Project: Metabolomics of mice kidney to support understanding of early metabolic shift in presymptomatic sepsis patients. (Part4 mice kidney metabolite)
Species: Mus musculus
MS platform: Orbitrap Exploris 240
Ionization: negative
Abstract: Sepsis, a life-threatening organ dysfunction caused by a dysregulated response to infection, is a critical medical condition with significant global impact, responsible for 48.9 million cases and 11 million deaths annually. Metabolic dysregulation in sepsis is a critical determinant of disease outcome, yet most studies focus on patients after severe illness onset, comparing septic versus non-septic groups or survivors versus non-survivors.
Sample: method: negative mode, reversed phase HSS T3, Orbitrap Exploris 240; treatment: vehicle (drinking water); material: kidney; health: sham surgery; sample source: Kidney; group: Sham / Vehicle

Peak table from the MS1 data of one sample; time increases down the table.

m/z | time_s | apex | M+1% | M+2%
453.786 | 494 | 6.4e4 | - | -
219.951 | 494 | 1.4e5 | - | -
223.901 | 494 | 1.2e5 | - | -
207.931 | 494 | 8.5e4 | - | -
165.933 | 494 | 7.1e4 | - | -
456.861 | 495 | 1.2e5 | - | -
456.005 | 496 | 1.5e5 | - | -
470.838 | 496 | 7.7e4 | - | -
444.022 | 496 | 7.0e4 | - | -
220.896 | 496 | 7.0e4 | - | -
514.893 | 496 | 6.3e4 | - | -
470.978 | 497 | 2.1e5 | - | -
253.919 | 497 | 1.6e5 | - | -
525.988 | 497 | 1.1e5 | - | -
340.854 | 498 | 1.1e5 | - | -
248.887 | 498 | 9.8e4 | - | -
123.878 | 498 | 1.1e5 | - | -
620.763 | 498 | 1.0e5 | - | -
686.752 | 498 | 7.4e4 | - | -
476.830 | 498 | 6.9e4 | - | -
180.900 | 499 | 3.9e5 | - | -
243.890 | 500 | 1.7e5 | - | -
216.864 | 500 | 8.7e4 | - | -
226.966 | 500 | 7.6e4 | - | -
205.840 | 501 | 2.9e5 | - | -
228.846 | 501 | 1.9e5 | - | -
214.867 | 501 | 1.3e5 | - | -
209.834 | 501 | 9.9e4 | - | -
312.836 | 501 | 8.5e4 | - | -
219.951 | 502 | 8.4e4 | - | -
792.690 | 502 | 1.1e5 | - | -
223.901 | 502 | 1.0e5 | - | -
180.906 | 503 | 7.6e4 | - | -
187.861 | 504 | 6.8e4 | - | -
343.260 | 505 | 2.8e5 | 26 | -
226.892 | 505 | 1.6e5 | - | -
602.792 | 505 | 7.8e4 | - | -
328.213 | 506 | 1.6e5 | - | -
396.891 | 506 | 1.1e5 | - | -
394.890 | 506 | 3.8e5 | - | -
286.051 | 506 | 1.0e5 | - | -
474.835 | 507 | 1.3e5 | - | -
484.789 | 507 | 7.8e4 | - | -
192.929 | 507 | 1.2e5 | - | -
310.931 | 507 | 1.0e5 | - | -
542.822 | 507 | 8.7e4 | - | -
299.234 | 508 | 8.4e4 | - | -
494.790 | 508 | 7.6e4 | - | -
239.067 | 509 | 4.0e5 | 13 | -
349.836 | 509 | 1.3e5 | - | -
239.903 | 509 | 7.2e4 | - | -
203.886 | 509 | 2.4e5 | - | -
307.856 | 509 | 2.4e5 | - | -
387.287 | 509 | 9.1e4 | - | -
207.837 | 510 | 2.9e5 | - | -
333.135 | 510 | 2.4e5 | - | -
350.125 | 510 | 1.5e5 | - | -
159.897 | 510 | 1.3e5 | - | -
401.123 | 510 | 1.3e5 | - | -
161.850 | 511 | 1.4e5 | - | -
517.968 | 511 | 9.0e4 | - | -
170.871 | 511 | 1.9e5 | - | -
126.881 | 512 | 1.5e5 | - | -
185.845 | 512 | 9.6e4 | - | -
365.140 | 513 | 1.8e5 | 25 | -
534.805 | 513 | 1.2e5 | - | -
439.888 | 513 | 7.1e4 | - | -
433.128 | 513 | 6.6e4 | - | -
326.830 | 514 | 2.4e5 | - | -
193.877 | 514 | 1.7e5 | - | -
201.889 | 515 | 4.2e5 | - | -
212.911 | 515 | 5.5e5 | - | -
143.935 | 515 | 5.4e5 | - | -
158.939 | 515 | 5.1e5 | - | -
102.932 | 515 | 5.0e5 | - | -
142.914 | 515 | 4.7e5 | - | -
119.908 | 515 | 4.7e5 | - | -
145.924 | 515 | 4.7e5 | - | -
134.895 | 515 | 4.7e5 | - | -
183.856 | 515 | 4.4e5 | - | -
248.904 | 515 | 4.2e5 | - | -
303.914 | 515 | 3.9e5 | - | -
130.937 | 515 | 3.9e5 | - | -
527.808 | 515 | 3.8e5 | - | -
241.914 | 515 | 3.7e5 | - | -
169.925 | 515 | 3.7e5 | - | -
158.908 | 515 | 3.3e5 | - | -
238.875 | 515 | 3.3e5 | - | -
157.900 | 515 | 3.3e5 | - | -
350.858 | 515 | 3.3e5 | - | -
279.905 | 515 | 3.2e5 | - | -
123.902 | 515 | 3.0e5 | - | -
525.809 | 515 | 3.0e5 | - | -
131.952 | 515 | 2.5e5 | - | -
186.904 | 515 | 2.5e5 | - | -
163.897 | 515 | 2.4e5 | - | -
142.929 | 515 | 2.3e5 | - | -
262.858 | 515 | 2.2e5 | - | -
201.867 | 515 | 2.2e5 | - | -
498.786 | 515 | 2.2e5 | - | -
122.894 | 515 | 2.2e5 | - | -
127.942 | 515 | 2.1e5 | - | -
146.931 | 515 | 2.1e5 | - | -
488.829 | 515 | 2.1e5 | - | -
242.888 | 515 | 1.9e5 | - | -
143.952 | 515 | 1.9e5 | - | -
83.931 | 515 | 1.9e5 | - | -
133.907 | 515 | 1.9e5 | - | -
106.944 | 515 | 1.9e5 | - | -
91.912 | 515 | 1.8e5 | - | -
223.902 | 515 | 1.8e5 | - | -
207.931 | 515 | 1.8e5 | - | -
656.715 | 515 | 1.7e5 | 27 | -
88.933 | 515 | 1.7e5 | - | -
174.926 | 515 | 1.7e5 | - | -
259.872 | 515 | 1.7e5 | - | -
199.851 | 515 | 1.5e5 | - | -
116.921 | 515 | 1.5e5 | - | -
146.935 | 515 | 1.5e5 | - | -
175.962 | 515 | 1.5e5 | - | -
114.918 | 515 | 1.5e5 | - | -
293.885 | 515 | 1.5e5 | - | -
121.905 | 515 | 1.5e5 | - | -
597.790 | 515 | 1.4e5 | - | -
228.908 | 515 | 1.4e5 | - | -
418.846 | 515 | 1.3e5 | - | -
86.947 | 515 | 1.3e5 | - | -
197.924 | 515 | 1.3e5 | - | -
280.869 | 515 | 1.3e5 | - | -
184.856 | 515 | 1.3e5 | - | -
207.968 | 515 | 1.3e5 | - | -
145.941 | 515 | 1.3e5 | - | -
163.978 | 515 | 1.2e5 | - | -
147.947 | 515 | 1.2e5 | - | -
229.862 | 515 | 1.2e5 | - | -
103.920 | 515 | 1.2e5 | - | -
189.932 | 515 | 1.2e5 | - | -
136.892 | 515 | 1.2e5 | - | -
371.901 | 515 | 1.1e5 | - | -
281.902 | 515 | 1.1e5 | - | -
678.795 | 515 | 1.1e5 | - | -
102.942 | 515 | 1.1e5 | - | -
171.932 | 515 | 1.0e5 | - | -
324.881 | 515 | 9.0e4 | - | -
496.790 | 515 | 9.0e4 | - | -
511.829 | 515 | 8.5e4 | - | -
312.836 | 515 | 8.4e4 | - | -
227.796 | 515 | 8.2e4 | - | -
410.812 | 515 | 8.1e4 | - | -
209.923 | 515 | 7.9e4 | - | -
511.793 | 515 | 7.9e4 | - | -
176.909 | 515 | 7.7e4 | - | -
162.934 | 515 | 7.7e4 | - | -
165.894 | 515 | 7.2e4 | - | -
104.929 | 515 | 7.0e4 | - | -
446.161 | 515 | 6.9e4 | - | -
201.958 | 515 | 6.8e4 | - | -
269.877 | 515 | 6.8e4 | - | -
89.941 | 515 | 6.8e4 | - | -
197.902 | 515 | 6.7e4 | - | -
124.891 | 515 | 6.6e4 | - | -
87.925 | 515 | 6.4e4 | - | -
465.787 | 515 | 6.3e4 | - | -
219.863 | 516 | 1.4e5 | - | -
556.816 | 516 | 6.3e4 | - | -
150.877 | 517 | 1.2e5 | - | -
219.951 | 517 | 9.1e4 | - | -
237.873 | 517 | 6.6e4 | - | -
148.879 | 517 | 3.7e5 | - | -
183.848 | 517 | 1.4e5 | - | -
378.918 | 518 | 1.1e5 | - | -
462.805 | 518 | 7.4e4 | - | -
224.896 | 519 | 4.5e5 | - | -
242.944 | 519 | 2.1e5 | - | -
443.831 | 519 | 1.2e5 | - | -
446.906 | 519 | 6.7e4 | - | -
320.886 | 519 | 2.7e5 | - | -
476.776 | 519 | 1.4e5 | - | -
337.861 | 519 | 9.1e4 | - | -
247.902 | 519 | 8.3e4 | - | -
229.874 | 519 | 8.0e4 | - | -
230.843 | 520 | 1.0e5 | - | -
233.861 | 520 | 8.1e4 | - | -
388.156 | 521 | 9.1e4 | - | -
448.132 | 521 | 6.9e4 | - | -
180.973 | 521 | 3.6e5 | - | -
313.239 | 521 | 2.3e5 | 25 | -
240.872 | 521 | 1.2e5 | - | -
440.886 | 521 | 6.5e4 | - | -
458.161 | 521 | 6.4e4 | - | -
192.993 | 522 | 3.1e5 | - | -
592.836 | 522 | 6.6e4 | - | -
178.978 | 523 | 1.5e5 | - | -
163.847 | 523 | 1.2e5 | - | -
524.849 | 523 | 1.0e5 | - | -
223.901 | 523 | 8.3e4 | - | -
149.887 | 523 | 1.3e5 | - | -
388.874 | 523 | 1.2e5 | - | -
388.155 | 526 | 2.5e5 | - | -
412.192 | 526 | 1.5e5 | - | -
